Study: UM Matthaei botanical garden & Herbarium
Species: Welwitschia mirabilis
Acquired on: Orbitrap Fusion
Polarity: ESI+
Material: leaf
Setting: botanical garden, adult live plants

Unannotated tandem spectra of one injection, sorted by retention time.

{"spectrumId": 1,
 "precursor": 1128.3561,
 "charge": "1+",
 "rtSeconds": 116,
 "mz_values": [96.045, 97.029, 124.039, 966.296, 1128.349],
 "intensity_values": [3.2, 2.3, 100.0, 10.8, 74.3]}

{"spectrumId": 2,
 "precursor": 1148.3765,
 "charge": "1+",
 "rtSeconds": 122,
 "mz_values": [132.066, 229.086, 243.102, 477.133, 505.128, 507.143, 583.176, 599.169, 601.186, 643.195, 693.211, 695.223, 761.223, 855.264],
 "intensity_values": [14.3, 9.4, 5.0, 6.7, 6.3, 10.4, 5.5, 100.0, 70.8, 5.3, 79.1, 17.5, 14.4, 19.7]}

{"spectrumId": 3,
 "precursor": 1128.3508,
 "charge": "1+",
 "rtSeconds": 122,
 "mz_values": [124.039, 130.119, 233.021, 280.139, 300.830, 336.124, 336.163, 425.403, 562.000, 795.859, 899.193, 939.809, 966.295, 1128.349],
 "intensity_values": [90.0, 2.6, 2.7, 3.2, 3.0, 2.5, 5.6, 2.7, 3.2, 2.8, 3.0, 3.0, 24.0, 100.0]}

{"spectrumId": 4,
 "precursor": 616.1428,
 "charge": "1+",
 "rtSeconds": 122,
 "mz_values": [83.040, 292.243, 336.166, 410.101, 572.152, 616.141],
 "intensity_values": [5.3, 4.9, 13.1, 8.3, 100.0, 46.2]}

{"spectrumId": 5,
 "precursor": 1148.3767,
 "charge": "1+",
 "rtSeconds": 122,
 "mz_values": [132.066, 336.147, 477.133, 505.127, 507.142, 599.171, 601.185, 693.212, 695.230, 743.206, 745.911, 761.221, 807.830, 855.265],
 "intensity_values": [24.8, 9.9, 9.2, 16.6, 11.3, 100.0, 68.3, 90.9, 17.0, 8.8, 8.8, 22.8, 8.1, 27.5]}

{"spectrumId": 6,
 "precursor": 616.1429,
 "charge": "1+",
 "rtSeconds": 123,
 "mz_values": [107.114, 144.139, 144.857, 336.119, 336.155, 336.199, 572.151, 616.142],
 "intensity_values": [5.3, 5.5, 7.2, 11.0, 11.3, 6.3, 100.0, 49.2]}

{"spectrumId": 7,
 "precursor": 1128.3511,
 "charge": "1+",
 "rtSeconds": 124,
 "mz_values": [100.867, 115.856, 124.039, 137.018, 296.057, 336.125, 336.164, 675.631, 745.852, 966.291, 1128.349],
 "intensity_values": [3.2, 3.6, 70.8, 2.6, 3.1, 4.6, 8.9, 3.8, 5.7, 25.0, 100.0]}

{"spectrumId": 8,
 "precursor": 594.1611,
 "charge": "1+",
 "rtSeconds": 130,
 "mz_values": [59.939, 82.000, 94.944, 221.775, 234.821, 325.059, 336.133, 336.168, 404.113, 429.430, 432.108, 461.808, 576.148, 594.161],
 "intensity_values": [1.2, 1.2, 1.1, 1.2, 1.3, 2.8, 2.5, 2.1, 32.0, 1.5, 100.0, 1.2, 7.6, 74.9]}

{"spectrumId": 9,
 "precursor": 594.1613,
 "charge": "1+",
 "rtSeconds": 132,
 "mz_values": [82.874, 103.116, 165.800, 181.974, 325.058, 336.166, 336.199, 336.233, 404.113, 432.107, 549.141, 576.145, 594.161],
 "intensity_values": [2.3, 2.6, 2.7, 2.2, 3.4, 6.4, 2.8, 2.6, 27.5, 100.0, 2.8, 11.0, 82.8]}

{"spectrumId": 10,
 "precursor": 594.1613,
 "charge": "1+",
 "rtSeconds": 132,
 "mz_values": [325.059, 336.154, 336.194, 385.272, 404.113, 432.108, 576.151, 594.161],
 "intensity_values": [4.6, 5.4, 9.0, 3.4, 38.8, 100.0, 7.3, 78.0]}

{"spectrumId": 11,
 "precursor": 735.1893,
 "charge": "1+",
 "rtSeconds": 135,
 "mz_values": [52.967, 98.948, 206.045, 336.166, 336.216, 336.293, 368.098, 393.790],
 "intensity_values": [4.7, 4.8, 100.0, 11.8, 5.7, 6.1, 51.9, 5.2]}

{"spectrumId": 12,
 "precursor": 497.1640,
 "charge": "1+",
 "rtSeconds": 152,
 "mz_values": [82.879, 90.059, 124.065, 133.065, 150.056, 155.047, 179.082, 185.042, 203.053, 249.086, 319.115, 336.112, 336.149, 497.162],
 "intensity_values": [1.8, 1.8, 1.7, 13.1, 3.1, 5.0, 2.0, 3.3, 11.3, 4.2, 7.1, 4.3, 3.1, 100.0]}

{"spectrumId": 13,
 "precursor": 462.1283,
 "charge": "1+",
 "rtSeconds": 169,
 "mz_values": [67.934, 83.101, 84.871, 90.055, 116.035, 117.952, 184.097, 202.107, 220.118, 265.144, 336.126, 336.161, 454.122],
 "intensity_values": [2.4, 2.4, 2.3, 22.9, 4.7, 3.0, 9.8, 18.0, 100.0, 3.3, 6.3, 3.9, 3.1]}

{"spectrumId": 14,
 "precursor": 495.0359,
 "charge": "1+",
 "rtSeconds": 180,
 "mz_values": [84.960, 218.014, 235.745, 236.022, 254.033, 261.775, 264.018, 289.997, 302.980, 308.008, 379.060, 397.071, 423.056, 467.036],
 "intensity_values": [6.6, 8.6, 7.0, 29.4, 11.7, 6.3, 9.7, 100.0, 8.4, 83.5, 68.9, 59.2, 7.5, 9.0]}

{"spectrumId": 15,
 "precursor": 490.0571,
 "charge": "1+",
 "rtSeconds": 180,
 "mz_values": [73.052, 135.145, 192.829, 218.014, 236.024, 254.033, 336.142, 336.177, 379.061, 397.071, 423.050, 452.319, 467.041],
 "intensity_values": [5.3, 6.5, 6.9, 13.2, 33.7, 13.0, 13.2, 9.9, 100.0, 83.2, 12.0, 6.9, 17.5]}

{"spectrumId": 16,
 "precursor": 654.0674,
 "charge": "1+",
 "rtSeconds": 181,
 "mz_values": [206.045, 218.014, 236.023, 254.033, 361.054, 379.060, 397.071, 397.124, 420.086, 423.050, 441.059, 449.032, 467.039, 485.051],
 "intensity_values": [15.1, 6.3, 14.6, 4.6, 4.8, 100.0, 77.0, 3.0, 2.4, 12.1, 3.2, 3.9, 32.0, 19.4]}

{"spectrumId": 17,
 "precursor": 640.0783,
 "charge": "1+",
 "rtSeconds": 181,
 "mz_values": [91.910, 200.225, 206.046, 239.892, 244.298, 248.736, 259.270, 267.152, 323.044, 358.653, 409.065, 415.077, 435.040, 453.051],
 "intensity_values": [4.1, 4.4, 6.1, 3.9, 4.6, 4.8, 5.0, 4.4, 4.3, 4.4, 11.9, 4.6, 100.0, 68.6]}

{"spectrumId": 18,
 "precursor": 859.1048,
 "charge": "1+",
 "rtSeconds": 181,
 "mz_values": [206.045, 218.015, 236.022, 361.053, 379.060, 397.070, 405.038, 423.050, 439.117, 441.065, 449.029, 467.040, 485.051, 654.071],
 "intensity_values": [5.5, 3.4, 5.8, 9.0, 100.0, 76.2, 4.4, 17.6, 3.2, 3.3, 9.9, 84.7, 52.4, 10.3]}

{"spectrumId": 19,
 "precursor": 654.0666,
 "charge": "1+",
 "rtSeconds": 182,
 "mz_values": [206.045, 218.014, 236.023, 254.035, 361.053, 379.060, 397.070, 423.051, 441.061, 449.030, 467.040, 467.105, 485.049, 604.023],
 "intensity_values": [14.8, 3.2, 16.5, 5.7, 6.3, 100.0, 76.6, 12.6, 3.8, 2.9, 33.3, 2.8, 17.0, 2.5]}

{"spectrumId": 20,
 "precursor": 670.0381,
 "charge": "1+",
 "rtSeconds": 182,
 "mz_values": [112.952, 145.865, 206.044, 219.969, 226.906, 377.022, 395.034, 408.006, 409.009, 421.011, 426.018, 439.019, 465.002],
 "intensity_values": [4.8, 6.0, 42.8, 16.9, 5.5, 100.0, 28.7, 9.9, 18.9, 39.2, 10.6, 13.0, 80.6]}

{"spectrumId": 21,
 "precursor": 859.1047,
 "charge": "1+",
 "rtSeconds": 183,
 "mz_values": [206.045, 236.024, 361.053, 379.060, 397.071, 405.042, 423.050, 441.061, 449.028, 467.040, 485.051, 490.054, 509.084, 654.068],
 "intensity_values": [6.8, 8.9, 5.5, 100.0, 82.5, 3.9, 20.2, 3.9, 9.0, 91.5, 50.4, 2.8, 3.5, 12.6]}

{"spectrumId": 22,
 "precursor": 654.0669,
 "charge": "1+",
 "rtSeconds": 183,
 "mz_values": [206.045, 218.014, 236.023, 254.033, 361.047, 379.060, 397.071, 405.043, 423.049, 439.116, 441.062, 449.029, 467.041, 485.051],
 "intensity_values": [16.1, 6.0, 17.1, 6.1, 7.6, 100.0, 74.8, 3.0, 10.4, 3.3, 3.8, 4.5, 31.7, 16.2]}

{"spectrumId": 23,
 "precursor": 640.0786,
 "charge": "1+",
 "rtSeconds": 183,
 "mz_values": [70.939, 112.138, 206.044, 232.074, 247.022, 336.016, 336.058, 336.119, 404.222, 409.062, 435.040, 453.051, 489.241, 631.281],
 "intensity_values": [3.5, 3.6, 5.8, 3.6, 3.8, 6.4, 10.0, 4.9, 3.8, 12.2, 100.0, 67.1, 4.1, 4.6]}

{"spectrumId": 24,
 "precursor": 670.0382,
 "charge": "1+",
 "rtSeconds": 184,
 "mz_values": [101.093, 104.087, 206.045, 217.091, 219.970, 377.021, 395.032, 408.004, 409.008, 421.011, 427.015, 439.015, 465.002, 483.010],
 "intensity_values": [6.0, 4.3, 44.7, 5.5, 17.4, 100.0, 34.0, 14.2, 21.5, 50.1, 9.5, 12.1, 81.2, 7.9]}

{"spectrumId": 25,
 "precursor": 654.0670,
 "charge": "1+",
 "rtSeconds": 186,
 "mz_values": [206.045, 218.013, 236.023, 254.033, 361.053, 379.060, 397.071, 423.050, 439.118, 441.060, 449.030, 467.040, 485.050, 617.351],
 "intensity_values": [25.0, 5.1, 14.2, 2.7, 6.2, 100.0, 69.6, 11.5, 2.2, 2.9, 4.8, 27.0, 19.8, 2.1]}

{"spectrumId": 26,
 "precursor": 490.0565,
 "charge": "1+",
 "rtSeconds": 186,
 "mz_values": [103.135, 144.922, 218.013, 236.024, 254.033, 350.708, 379.060, 397.070, 423.048, 442.482, 467.039, 485.053],
 "intensity_values": [4.5, 5.3, 8.1, 21.9, 10.7, 5.4, 100.0, 71.1, 6.5, 5.1, 13.6, 10.0]}

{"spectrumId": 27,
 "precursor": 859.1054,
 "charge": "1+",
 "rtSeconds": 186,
 "mz_values": [206.045, 236.023, 361.052, 379.011, 379.060, 397.071, 405.039, 423.049, 441.064, 449.027, 467.040, 467.105, 485.051, 654.065],
 "intensity_values": [9.1, 5.1, 5.5, 5.8, 100.0, 74.5, 3.6, 14.0, 3.8, 12.2, 90.4, 4.8, 41.9, 14.4]}

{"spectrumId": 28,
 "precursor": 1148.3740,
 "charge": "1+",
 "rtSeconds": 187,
 "mz_values": [132.066, 178.049, 206.045, 224.803, 507.141, 540.336, 599.170, 601.185, 693.211, 695.223, 747.170, 763.234, 855.262, 883.646],
 "intensity_values": [9.1, 13.3, 100.0, 5.3, 11.5, 5.9, 60.5, 41.2, 60.7, 6.4, 7.5, 9.7, 14.0, 5.6]}

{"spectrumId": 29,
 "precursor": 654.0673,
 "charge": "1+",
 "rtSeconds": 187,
 "mz_values": [206.045, 218.012, 236.022, 254.035, 361.053, 379.012, 379.060, 397.022, 397.071, 423.052, 441.061, 449.031, 467.041, 485.052],
 "intensity_values": [26.0, 5.9, 10.5, 4.2, 3.9, 5.6, 100.0, 5.7, 77.7, 13.1, 3.8, 7.0, 27.5, 15.3]}

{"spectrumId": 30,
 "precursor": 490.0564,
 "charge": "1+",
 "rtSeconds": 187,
 "mz_values": [118.045, 184.123, 188.794, 210.814, 218.013, 236.023, 254.035, 379.060, 397.071, 409.278, 423.053, 467.039, 485.059],
 "intensity_values": [6.9, 6.3, 6.2, 6.6, 15.3, 26.9, 9.8, 100.0, 76.2, 6.5, 12.4, 13.9, 7.9]}
